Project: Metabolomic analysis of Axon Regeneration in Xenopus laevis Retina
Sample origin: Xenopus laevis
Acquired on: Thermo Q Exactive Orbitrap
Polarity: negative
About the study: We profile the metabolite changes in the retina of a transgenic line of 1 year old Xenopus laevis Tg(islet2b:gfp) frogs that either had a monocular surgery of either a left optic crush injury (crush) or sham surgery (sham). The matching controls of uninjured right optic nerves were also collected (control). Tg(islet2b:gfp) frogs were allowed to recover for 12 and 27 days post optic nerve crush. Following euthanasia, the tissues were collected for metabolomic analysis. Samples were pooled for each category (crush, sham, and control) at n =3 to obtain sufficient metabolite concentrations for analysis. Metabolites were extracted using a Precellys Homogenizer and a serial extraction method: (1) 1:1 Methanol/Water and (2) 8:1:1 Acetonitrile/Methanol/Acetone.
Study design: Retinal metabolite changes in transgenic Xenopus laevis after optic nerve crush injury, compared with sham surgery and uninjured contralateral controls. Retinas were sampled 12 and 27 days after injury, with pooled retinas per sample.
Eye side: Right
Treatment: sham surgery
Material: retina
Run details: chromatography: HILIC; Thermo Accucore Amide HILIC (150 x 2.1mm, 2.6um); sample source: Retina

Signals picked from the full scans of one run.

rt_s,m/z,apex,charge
270,235.926,3.1e6,-
270,193.815,2.8e6,-
270,189.931,2.6e6,-
270,215.868,1.6e6,-
270,249.942,1.3e6,-
270,219.855,1.1e6,-
270,217.865,1.1e6,-
270,214.135,8.8e5,-
270,161.849,6.7e5,-
270,203.844,6.3e5,-
270,225.897,5.4e5,-
270,157.862,5.1e5,-
270,411.653,4.9e5,-
270,163.846,4.6e5,-
270,182.896,4.4e5,-
270,192.928,4.1e5,-
270,211.830,3.9e5,-
270,206.840,3.6e5,-
270,223.849,3.6e5,-
270,415.647,3.5e5,-
270,159.859,3.2e5,-
271,568.269,9.5e5,-
271,125.023,3.2e5,-
272,132.867,4.3e6,-
272,221.852,1.4e6,-
272,90.993,8.9e5,-
272,90.997,3.2e5,-
273,91.011,7.3e5,-
274,89.023,1.0e6,-
274,194.103,6.3e5,-
274,92.008,3.4e5,-
275,80.974,1.3e7,-
275,162.838,8.9e6,1
275,134.864,5.7e6,-
275,134.865,3.4e6,-
275,114.016,8.6e5,-
275,91.005,8.2e5,-
275,135.075,7.8e5,-
275,103.014,4.8e5,-
275,129.055,4.6e5,-
276,160.841,9.6e6,-
276,187.860,4.4e6,1
276,158.846,5.8e5,-
276,172.867,4.7e5,-
277,91.002,6.5e8,-
277,172.087,6.3e7,1
277,112.984,1.7e7,1
277,132.867,1.3e7,-
277,190.928,1.0e7,1
277,218.093,6.9e6,1
277,136.862,3.5e6,-
277,524.279,2.9e6,1
277,235.084,2.5e6,1
277,612.331,2.3e6,1
277,146.938,2.2e6,-
277,162.982,1.7e6,1
277,200.119,1.5e6,1
277,286.081,1.4e6,-
277,136.861,1.4e6,-
277,214.135,1.3e6,1
277,186.103,1.2e6,-
277,566.347,1.1e6,-
277,204.944,1.0e6,-
277,158.990,9.5e5,-
277,170.870,9.2e5,-
277,123.901,8.8e5,-
277,145.941,8.6e5,-
277,107.993,8.4e5,-
277,178.977,8.1e5,-
277,188.933,7.4e5,-
277,173.084,6.3e5,-
277,540.331,6.0e5,-
277,135.030,5.7e5,-
277,138.859,5.7e5,-
277,224.827,4.8e5,-
277,179.902,4.8e5,-
277,203.947,4.5e5,-
277,185.865,4.2e5,-
277,125.899,4.2e5,-
277,223.799,3.3e5,-
278,187.860,7.3e6,1
278,189.931,4.1e6,1
278,214.880,1.9e6,-
278,155.873,7.8e5,-
278,216.877,6.3e5,-
278,191.855,6.3e5,-
278,222.830,5.8e5,-
280,145.050,4.2e5,-
282,134.865,8.6e5,-
282,90.994,4.7e5,-
283,135.075,6.9e5,-
284,568.269,2.0e6,1
285,208.064,6.2e6,1
285,173.091,5.4e6,-
285,193.815,2.6e6,-
285,194.103,1.9e6,1
285,186.103,1.1e6,-
285,196.811,9.2e5,-
285,164.836,8.6e5,-
285,184.074,4.1e5,-
